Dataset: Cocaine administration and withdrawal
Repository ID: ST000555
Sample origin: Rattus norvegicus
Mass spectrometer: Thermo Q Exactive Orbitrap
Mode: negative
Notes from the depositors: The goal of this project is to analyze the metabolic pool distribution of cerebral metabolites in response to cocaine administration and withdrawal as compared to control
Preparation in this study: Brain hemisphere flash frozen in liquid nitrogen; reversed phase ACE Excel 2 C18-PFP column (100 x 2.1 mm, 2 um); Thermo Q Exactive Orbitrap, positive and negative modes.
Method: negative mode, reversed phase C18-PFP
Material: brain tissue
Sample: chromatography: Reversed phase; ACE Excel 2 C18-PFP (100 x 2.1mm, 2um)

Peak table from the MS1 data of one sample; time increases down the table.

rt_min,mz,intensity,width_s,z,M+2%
5.22,883.4,1.5e4,3,-,-
5.22,636.5,1.4e4,2,-,-
5.22,514.3,9.5e3,2,-,-
5.23,863.5,4.2e4,3,-,-
5.23,389.2,3.7e4,3,-,-
5.23,862.1,3.3e4,3,-,-
5.23,811.6,3.2e4,3,-,-
5.23,680.5,2.1e4,3,-,-
5.23,326.1,2.0e4,3,-,-
5.23,583.5,2.0e4,2,-,-
5.23,361.1,1.9e4,3,-,-
5.23,896.4,1.8e4,3,-,-
5.23,540.9,1.7e4,3,-,-
5.23,173.1,1.6e4,4,-,-
5.23,900.3,1.6e4,3,-,-
5.23,613.2,1.3e4,1,-,-
5.23,624.2,1.2e4,4,-,-
5.23,405.2,1.1e4,4,-,-
5.23,832.4,1.1e4,3,-,-
5.23,559.1,1.1e4,4,-,-
5.23,720.3,1.1e4,4,-,-
5.23,378.2,1.1e4,3,-,-
5.23,431.4,1.1e4,3,-,-
5.23,522.3,9.9e3,6,-,-
5.23,910.5,9.9e3,4,-,-
5.23,578.5,8.5e3,4,-,-
5.23,137.1,7.1e3,3,-,-
5.23,516.3,6.3e4,6,-,-
5.23,347.3,5.6e4,3,-,-
5.23,581.3,3.8e4,2,1,-
5.23,358.0,3.4e4,4,-,-
5.23,303.3,3.2e4,1,-,-
5.23,521.9,2.8e4,5,-,-
5.23,884.2,2.7e4,3,-,-
5.23,416.4,2.7e4,2,-,-
5.23,834.0,1.7e4,5,-,-
5.23,402.4,1.6e4,3,-,-
5.23,169.1,1.5e4,3,-,-
5.23,205.4,1.4e4,1,-,-
5.23,409.1,1.2e4,4,-,-
5.23,828.3,1.1e4,6,-,-
5.23,940.3,1.0e4,4,-,-
5.24,435.3,6.1e4,2,-,-
5.24,511.9,5.0e4,2,-,-
5.24,656.4,4.8e4,3,-,-
5.24,245.9,4.4e4,1,-,-
5.24,615.3,4.1e4,4,-,-
5.24,687.3,3.2e4,3,-,-
5.24,448.8,2.6e4,3,-,-
5.24,486.2,2.6e4,3,-,-
5.24,87.1,2.4e4,3,-,-
5.24,471.2,1.7e4,2,-,-
5.24,113.1,1.7e4,2,-,-
5.24,903.3,1.7e4,4,-,-
5.24,630.4,1.3e4,3,-,-
5.24,936.2,1.1e4,3,-,-
5.24,338.1,1.1e4,5,-,-
5.24,607.3,7.4e3,4,-,-
5.25,317.2,5.8e4,2,-,-
5.25,859.5,1.9e4,3,-,-
5.25,782.7,1.8e4,3,-,-
5.25,858.4,1.7e4,4,-,-
5.25,797.7,7.7e3,3,-,-
5.26,502.2,5.0e4,2,-,-
5.26,915.1,4.8e4,3,-,-
5.26,283.3,4.5e4,3,-,-
5.26,524.3,4.4e4,3,-,-
5.26,575.6,4.4e4,2,-,-
5.26,891.3,1.6e4,3,-,-
5.26,94.9,1.6e4,2,-,-
5.26,675.3,1.4e4,4,-,-
5.26,693.6,1.3e4,3,-,-
5.26,369.4,9.8e3,2,-,-
5.26,446.8,6.1e3,3,-,-
5.26,359.1,4.9e4,3,-,-
5.26,682.4,4.1e4,4,1,-
5.26,373.2,4.1e4,3,-,-
5.26,383.2,3.9e4,4,-,-
5.26,939.6,3.5e4,3,-,-
5.26,584.3,2.1e4,4,-,-
5.26,523.3,1.7e4,2,-,-
5.26,580.7,1.7e4,2,-,-
5.26,902.2,1.6e4,5,-,-
5.26,159.1,1.4e4,4,-,-
5.27,385.2,3.1e4,2,-,-
5.27,639.2,2.6e4,1,-,-
5.27,824.5,2.3e4,2,-,-
5.27,808.5,2.3e4,3,-,-
5.27,897.3,1.2e4,3,-,-
5.27,714.7,6.9e3,3,-,-
5.27,468.4,4.6e4,2,-,-
5.27,341.3,2.8e4,4,-,-
5.27,635.5,2.1e4,2,-,-
5.27,726.8,2.0e4,3,-,-
5.28,905.8,5.9e4,1,1,-
5.28,445.4,4.3e4,3,-,-
5.28,469.3,2.7e4,1,-,-
5.28,691.0,2.4e4,1,-,-
5.28,586.4,2.1e4,1,-,-
5.28,917.9,1.6e4,2,-,-
5.28,545.4,1.4e4,2,-,-
5.29,644.6,5.3e4,5,-,-
5.29,894.5,4.5e4,4,-,-
5.29,643.0,3.7e4,2,-,-
5.29,367.1,2.8e4,2,-,-
5.31,493.0,5.5e4,3,-,-
5.33,407.3,5.1e4,4,-,-
5.33,511.4,6.0e4,2,-,-
5.36,333.4,2.9e4,3,-,-
5.37,750.0,3.6e4,2,-,-
5.38,644.3,3.7e4,3,-,-
5.47,628.3,5.7e4,2,-,-
5.48,351.2,5.8e4,2,-,-
5.48,972.4,3.9e4,3,-,-
5.48,379.0,6.1e4,2,-,-
5.48,605.0,3.4e4,2,-,-
5.49,667.3,5.8e4,2,-,-
5.49,520.6,2.5e4,3,-,-
5.49,261.4,2.2e4,2,-,-
5.49,391.1,2.2e4,3,-,-
5.50,512.3,6.2e4,1,-,-
5.50,417.2,5.1e4,1,-,-
5.50,429.1,4.7e4,2,-,-
5.50,651.2,3.8e4,2,-,-
5.50,829.3,3.3e4,3,-,-
5.50,313.5,3.3e4,1,-,-
5.50,257.4,3.3e4,2,-,-
5.50,427.2,3.1e4,2,-,-
5.50,91.1,2.5e4,2,-,-
5.50,597.2,2.1e4,3,-,-
5.50,719.7,2.1e4,2,-,-
5.50,291.3,1.6e4,2,-,-
5.50,227.2,4.8e4,3,-,-
5.50,267.4,3.3e4,2,-,-
5.50,860.4,3.2e4,6,-,-
5.50,916.7,3.2e4,3,-,-
5.50,947.5,2.5e4,2,-,-
5.51,533.7,5.7e4,3,-,-
5.51,847.3,5.6e4,5,-,-
5.51,673.5,5.1e4,2,-,-
5.51,367.0,5.0e4,1,-,-
5.51,889.8,4.5e4,1,-,-
5.51,896.4,4.1e4,2,-,-
5.51,526.3,3.4e4,3,-,-
5.51,525.2,3.1e4,2,-,-
5.51,560.7,3.0e4,4,-,-
5.51,666.5,2.8e4,3,-,-
5.51,412.4,2.6e4,2,-,-
5.51,919.2,2.5e4,3,-,-
5.51,965.4,2.4e4,1,-,-
5.51,706.8,1.3e4,5,-,-
5.51,485.5,1.2e4,2,-,-
5.51,155.2,8.9e3,3,-,-
5.52,891.3,5.5e4,2,-,-
5.52,894.6,3.8e4,4,-,-
5.52,213.2,3.1e4,2,-,-
5.52,923.5,2.8e4,3,-,-
5.52,756.8,2.5e4,5,-,-
5.52,221.2,1.7e4,3,-,-
5.52,533.3,1.6e4,4,-,-
5.52,361.2,1.2e4,3,-,-
5.52,324.4,1.0e4,3,-,-
5.52,113.1,9.0e3,3,-,-
5.52,349.3,6.2e4,2,-,-
5.52,566.0,5.8e4,3,-,-
5.52,604.6,5.4e4,2,-,-
5.52,580.7,3.6e4,2,-,-
5.52,863.3,3.5e4,2,-,-
5.52,534.1,3.4e4,2,-,-
5.52,826.6,3.4e4,3,1,-
5.52,405.0,3.3e4,2,-,-
5.52,660.6,3.1e4,2,-,-
5.52,481.3,3.0e4,2,-,-
5.52,620.7,3.0e4,3,-,-
5.52,917.5,2.9e4,3,-,-
5.52,171.2,2.7e4,2,-,-
5.52,715.1,2.6e4,3,-,-
5.52,850.0,2.5e4,4,-,-
5.52,942.2,2.1e4,3,-,-
5.52,830.5,2.1e4,3,-,-
5.52,710.7,1.9e4,3,1,-
5.52,93.1,1.8e4,3,-,-
5.52,494.5,1.5e4,3,-,-
5.53,648.6,4.8e4,5,-,-
5.53,369.3,3.7e4,1,-,-
5.53,863.7,3.6e4,3,-,-
5.53,480.4,2.7e4,2,-,-
5.53,693.6,2.6e4,1,-,-
5.53,659.5,2.6e4,2,-,-
5.53,404.4,2.3e4,3,-,-
5.53,790.7,2.0e4,3,-,-
5.53,265.2,1.6e4,1,-,-
5.53,941.3,1.5e4,3,-,-
5.53,969.5,1.3e4,2,-,-
5.54,517.5,5.5e4,5,-,-
5.54,524.4,5.1e4,2,-,-
5.54,459.6,3.4e4,7,-,-
5.54,860.9,3.2e4,3,-,-
5.54,438.4,3.1e4,2,-,-
5.54,893.6,3.0e4,2,-,-
5.54,850.6,2.7e4,3,-,-
5.54,727.7,2.5e4,3,-,-
5.54,895.8,2.5e4,1,-,-
5.54,372.0,2.3e4,2,-,-
5.54,619.6,1.9e4,4,-,-
5.54,958.3,1.9e4,3,-,-
5.54,854.5,1.8e4,2,-,-
5.54,441.3,1.1e4,3,-,-
5.54,530.5,1.0e4,3,-,-
5.54,910.8,6.8e3,3,-,-
5.54,916.3,4.0e4,5,-,-
5.54,760.7,3.7e4,4,-,-
5.54,327.1,3.7e4,2,-,-
5.54,726.7,3.1e4,5,-,-
5.54,652.5,3.1e4,2,-,-
5.54,944.5,2.9e4,1,-,-
5.54,409.4,2.7e4,3,-,-
5.54,460.5,2.5e4,3,-,-
5.54,465.2,2.4e4,1,-,-
5.54,885.2,1.9e4,4,-,-
5.54,920.3,1.8e4,3,-,-
5.54,977.5,1.6e4,3,-,-
5.54,543.9,1.6e4,2,-,-
5.54,383.1,1.6e4,1,-,-
5.54,632.7,1.5e4,3,-,-
5.54,408.1,1.2e4,3,-,-
5.54,703.2,1.0e4,3,-,-
5.54,145.0,8.9e3,3,-,-
5.55,846.7,5.9e4,3,-,-
5.55,921.5,4.6e4,3,-,-
5.55,392.2,4.6e4,2,-,-
5.55,464.4,4.1e4,3,-,-
5.55,849.4,3.1e4,2,-,-
5.55,594.3,2.5e4,2,-,-
5.55,836.6,2.2e4,4,-,-
5.55,87.1,1.4e4,1,-,-
5.55,587.4,1.0e4,2,-,-
5.56,914.1,3.4e4,2,1,-
5.56,857.5,3.4e4,2,1,-
5.56,618.0,2.8e4,1,-,-
5.56,439.4,2.3e4,1,-,-
5.56,746.5,1.9e4,1,-,-
5.56,742.4,1.7e4,4,-,-
5.56,717.7,6.0e4,2,-,-
5.56,665.6,5.9e4,3,-,-
5.56,552.4,5.3e4,4,-,-
5.56,522.1,5.0e4,2,-,-
5.56,573.7,3.3e4,5,-,-
5.56,669.6,2.8e4,5,-,-
5.56,653.6,2.5e4,3,-,-
5.56,692.6,2.4e4,4,-,-
5.56,199.2,2.4e4,3,-,-
5.56,551.6,2.4e4,1,-,-
5.56,299.4,2.3e4,2,-,-
5.56,526.4,2.1e4,1,-,-
5.56,241.4,2.1e4,1,-,-
5.56,623.0,1.9e4,2,-,-
5.56,511.3,1.4e4,3,-,-
5.56,173.0,9.4e3,3,-,-
5.57,633.7,6.1e4,2,-,-
5.57,966.7,4.7e4,1,-,-
5.57,351.3,4.6e4,2,-,-
5.57,848.3,4.6e4,1,-,-
5.57,642.5,3.9e4,2,-,-
5.57,789.5,3.9e4,5,-,-
5.57,407.4,3.0e4,3,-,-
5.57,978.5,2.9e4,2,-,-
5.57,722.3,2.3e4,1,-,-
5.57,373.3,2.3e4,1,-,-
5.57,242.2,1.7e4,2,-,-
5.57,558.4,1.1e4,2,-,-
5.57,651.3,6.2e4,4,-,-
5.57,728.5,3.6e4,2,-,-
5.57,213.2,3.3e4,2,-,-
5.57,685.1,3.0e4,2,-,-
5.57,572.3,2.8e4,2,-,-
5.57,932.0,2.3e4,2,-,-
5.57,878.2,2.1e4,2,-,-
5.57,385.2,2.0e4,2,-,-
5.58,347.3,3.5e4,2,-,-
5.58,482.2,3.5e4,3,-,-
5.58,121.1,2.6e4,4,-,-
5.58,413.4,2.0e4,5,-,-
5.59,375.0,5.5e4,4,-,-
5.59,802.6,5.3e4,3,-,-
5.59,859.5,4.8e4,3,-,-
5.59,382.1,4.4e4,5,-,-
5.59,912.7,4.3e4,3,-,-
5.59,277.3,3.6e4,2,-,-
5.59,932.5,3.0e4,3,-,-
5.59,490.6,2.7e4,2,-,-
5.59,458.2,1.7e4,4,-,-
5.59,353.3,1.5e4,4,-,-
5.59,539.1,5.5e4,2,1,-
5.59,561.7,4.8e4,4,-,-
5.59,713.1,3.1e4,3,-,-
5.59,685.5,2.1e4,3,-,-
5.59,354.6,2.0e4,2,-,-
5.59,423.4,2.0e4,4,-,-
5.59,399.0,1.9e4,4,-,-
5.60,784.2,5.1e4,2,-,-
5.60,538.2,5.1e4,2,-,-
5.60,731.7,4.6e4,4,-,-
5.60,691.5,3.1e4,7,-,-
5.60,984.0,2.9e4,3,-,-
5.60,782.6,2.7e4,4,-,-
5.60,643.3,2.2e4,4,-,-
5.60,925.3,1.6e4,3,-,-
5.61,800.6,6.0e4,3,1,-
5.61,383.3,5.1e4,3,-,-
5.61,808.5,4.6e4,4,1,-
5.61,584.0,3.9e4,1,-,-
5.61,933.1,3.7e4,2,-,-
5.61,633.4,3.3e4,3,-,-
5.61,632.0,3.3e4,3,-,-
5.61,686.6,3.3e4,3,-,-
5.61,905.7,2.6e4,3,-,-
5.61,183.2,1.7e4,4,-,-
5.62,572.0,5.3e4,2,-,-
5.62,576.3,3.0e4,2,-,-
5.62,263.2,2.6e4,4,-,-
5.62,410.4,2.1e4,1,-,-
5.62,777.5,1.4e4,3,-,-
5.62,527.5,4.9e4,2,-,-
5.62,490.3,4.1e4,2,-,-
5.62,931.6,3.9e4,3,-,-
5.62,687.7,3.7e4,2,-,-
5.62,672.5,2.3e4,4,-,-
5.62,683.8,1.8e4,2,-,-
5.62,466.5,1.7e4,2,-,-
5.62,805.3,1.7e4,4,-,-
5.63,213.2,6.0e4,2,1,-
5.63,862.1,5.5e4,4,-,-
5.63,528.1,4.6e4,1,1,-
5.63,475.3,3.3e4,1,-,-
5.63,662.7,3.0e4,4,-,-
5.63,811.6,2.3e4,3,-,-
5.63,904.7,2.2e4,3,-,-
5.63,306.3,1.4e4,2,-,-
5.63,434.3,1.3e4,2,-,-
5.63,837.5,1.0e4,3,-,-
5.63,93.1,1.0e4,3,-,-
5.63,472.0,9.6e3,3,-,-
5.63,373.4,6.1e3,4,-,-
5.63,900.3,3.9e4,5,-,-
5.63,547.9,3.2e4,3,-,-
5.63,877.3,3.0e4,7,-,-
5.63,835.5,2.8e4,3,-,-
5.63,431.2,2.5e4,2,-,-
5.63,671.5,1.5e4,2,-,-
5.63,872.1,1.4e4,5,-,-
5.63,304.4,1.4e4,8,-,-
5.63,720.9,9.2e3,2,-,-
5.64,894.9,3.7e4,2,-,-
5.64,634.5,2.0e4,3,-,-
5.64,675.6,1.8e4,2,-,-
5.64,783.6,1.6e4,2,-,-
5.64,599.8,1.3e4,2,-,-
5.64,928.3,1.2e4,2,1,-
5.64,819.8,1.0e4,3,-,-
5.64,87.0,9.1e3,8,-,-
5.64,714.6,7.9e3,3,-,-
5.65,664.7,6.1e4,9,-,-
5.65,861.3,4.6e4,4,-,-
5.65,886.4,4.3e4,3,-,-
5.65,641.0,4.2e4,2,1,-
5.65,621.0,3.9e4,2,-,-
5.65,855.6,3.9e4,3,1,-
5.65,461.3,3.9e4,2,1,-
5.65,462.5,2.3e4,4,-,-
5.65,851.4,2.2e4,2,-,-
5.65,280.2,2.2e4,4,-,-
5.65,978.7,1.8e4,5,-,-
5.65,892.2,1.7e4,3,-,-
5.65,756.5,1.5e4,4,-,-
5.65,908.1,1.3e4,4,-,-
5.65,869.2,1.3e4,2,-,-
5.65,871.1,1.3e4,3,-,-
5.65,822.2,1.2e4,3,-,-
5.65,264.4,1.2e4,3,-,-
5.65,944.7,1.2e4,3,-,-
5.65,844.2,1.1e4,4,-,-
5.65,710.4,1.1e4,4,-,-
5.65,441.9,1.0e4,2,-,-
5.65,341.6,9.0e3,3,-,-
5.65,179.1,7.9e3,4,-,-
5.65,834.3,4.3e4,3,-,-
5.65,655.1,3.3e4,2,-,-
5.65,726.7,3.2e4,3,-,-
5.65,406.6,2.9e4,5,-,-
5.65,583.6,2.7e4,3,-,-
5.65,641.4,2.4e4,3,-,-
5.65,890.4,2.0e4,3,-,-
5.65,523.4,1.9e4,5,-,-
5.65,668.3,1.8e4,1,-,-
5.65,387.2,1.5e4,2,1,-
5.65,693.4,1.4e4,3,-,-
5.65,965.1,1.4e4,3,-,-
5.65,405.4,1.0e4,2,-,-
5.65,745.5,1.0e4,3,-,-
